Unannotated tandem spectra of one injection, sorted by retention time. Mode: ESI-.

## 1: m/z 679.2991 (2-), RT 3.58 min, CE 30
269.045 = 4 / 273.124 = 14 / 317.114 = 25 / 335.124 = 72 / 336.126 = 5 / 371.098 = 5 / 486.252 = 5 / 552.267 = 81 / 552.769 = 46 / 553.270 = 7 / 624.281 = 4 / 633.293 = 100 / 633.427 = 4 / 633.795 = 63 / 634.298 = 6 / 973.502 = 8 / 1105.539 = 28 / 1106.542 = 16

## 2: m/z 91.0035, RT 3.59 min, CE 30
44.998 = 100

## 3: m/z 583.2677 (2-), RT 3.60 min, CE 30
131.035 = 5 / 161.045 = 6 / 375.144 = 3 / 413.218 = 6 / 479.238 = 100 / 479.740 = 50 / 480.242 = 4 / 560.265 = 70 / 560.766 = 40 / 827.444 = 16 / 828.439 = 7 / 941.472 = 8 / 958.477 = 3 / 959.483 = 68 / 960.486 = 34 / 1121.537 = 8 / 1122.538 = 4

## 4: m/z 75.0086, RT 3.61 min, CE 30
72.993 = 1 / 75.009 = 100

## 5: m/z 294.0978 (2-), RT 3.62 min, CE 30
79.957 = 4 / 80.965 = 8 / 85.029 = 7 / 100.040 = 8 / 101.024 = 8 / 129.019 = 100 / 164.071 = 85 / 232.098 = 5 / 276.087 = 43 / 294.098 = 24 / 508.242 = 6

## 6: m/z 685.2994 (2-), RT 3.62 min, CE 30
143.035 = 5 / 147.294 = 6 / 161.045 = 3 / 179.056 = 5 / 221.067 = 9 / 494.245 = 11 / 494.747 = 5 / 560.264 = 61 / 560.765 = 34 / 593.270 = 4 / 632.281 = 12 / 632.791 = 6 / 641.291 = 41 / 641.791 = 29 / 642.289 = 3 / 779.422 = 3 / 941.476 = 8 / 989.491 = 22 / 990.499 = 8 / 1103.514 = 11 / 1104.527 = 6 / 1121.538 = 15 / 1122.543 = 7 / 1163.539 = 6 / 1164.551 = 3 / 1265.580 = 18 / 1266.585 = 9 / 1283.604 = 4 / 1284.590 = 4 / 1325.598 = 100 / 1326.598 = 60 / 1327.613 = 9

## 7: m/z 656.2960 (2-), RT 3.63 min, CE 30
159.030 = 3 / 161.045 = 13 / 179.056 = 4 / 221.066 = 5 / 552.267 = 30 / 552.768 = 16 / 633.293 = 37 / 633.794 = 22 / 973.499 = 15 / 974.503 = 7 / 1087.531 = 9 / 1088.533 = 4 / 1105.540 = 100 / 1106.543 = 53 / 1107.543 = 4 / 1267.594 = 14 / 1268.595 = 8

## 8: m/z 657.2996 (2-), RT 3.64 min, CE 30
159.029 = 4 / 161.045 = 14 / 179.056 = 5 / 221.066 = 6 / 263.077 = 3 / 552.267 = 12 / 552.768 = 27 / 553.269 = 11 / 633.293 = 9 / 633.794 = 36 / 634.296 = 16 / 634.797 = 5 / 973.500 = 9 / 974.503 = 14 / 975.504 = 5 / 1087.530 = 4 / 1088.534 = 9 / 1089.535 = 3 / 1105.541 = 44 / 1106.542 = 100 / 1107.545 = 38 / 1108.548 = 10 / 1267.594 = 4 / 1268.596 = 15 / 1269.599 = 6

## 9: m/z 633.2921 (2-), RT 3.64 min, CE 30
159.029 = 3 / 161.045 = 12 / 179.056 = 5 / 221.066 = 7 / 552.267 = 23 / 552.768 = 12 / 633.294 = 15 / 973.498 = 19 / 974.502 = 9 / 1059.533 = 3 / 1087.531 = 9 / 1088.534 = 5 / 1105.541 = 100 / 1106.543 = 54 / 1107.543 = 6

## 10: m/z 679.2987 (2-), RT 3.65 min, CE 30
159.030 = 4 / 161.045 = 16 / 221.067 = 4 / 263.079 = 3 / 317.114 = 3 / 335.125 = 9 / 552.267 = 41 / 552.768 = 20 / 633.293 = 94 / 633.794 = 59 / 634.292 = 6 / 973.498 = 11 / 974.501 = 4 / 1087.529 = 10 / 1088.533 = 4 / 1105.541 = 100 / 1106.544 = 52 / 1107.541 = 6 / 1267.589 = 18 / 1268.596 = 21 / 1269.606 = 8

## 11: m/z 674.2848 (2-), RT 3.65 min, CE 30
159.030 = 3 / 161.045 = 16 / 552.267 = 41 / 552.769 = 18 / 633.293 = 97 / 633.795 = 60 / 634.289 = 7 / 973.500 = 10 / 974.498 = 3 / 1087.533 = 8 / 1088.530 = 4 / 1105.541 = 100 / 1106.544 = 47 / 1107.553 = 5 / 1267.595 = 24 / 1268.595 = 13

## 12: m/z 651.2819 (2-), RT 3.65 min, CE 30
140.848 = 4 / 221.066 = 4 / 552.269 = 3 / 633.292 = 4 / 925.475 = 5 / 1105.539 = 10 / 1106.544 = 5 / 1249.592 = 5 / 1267.593 = 100 / 1268.596 = 57 / 1269.586 = 5

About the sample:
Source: Mus musculus
Instrument: Thermo Orbitrap Exploris 120
Run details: treatment: sodium fluoride (gavage); time: 8 weeks; strain: C57BL/6J; material: ileal contents; extract: 80% methanol-water; dose: 24 mg/kg
Study: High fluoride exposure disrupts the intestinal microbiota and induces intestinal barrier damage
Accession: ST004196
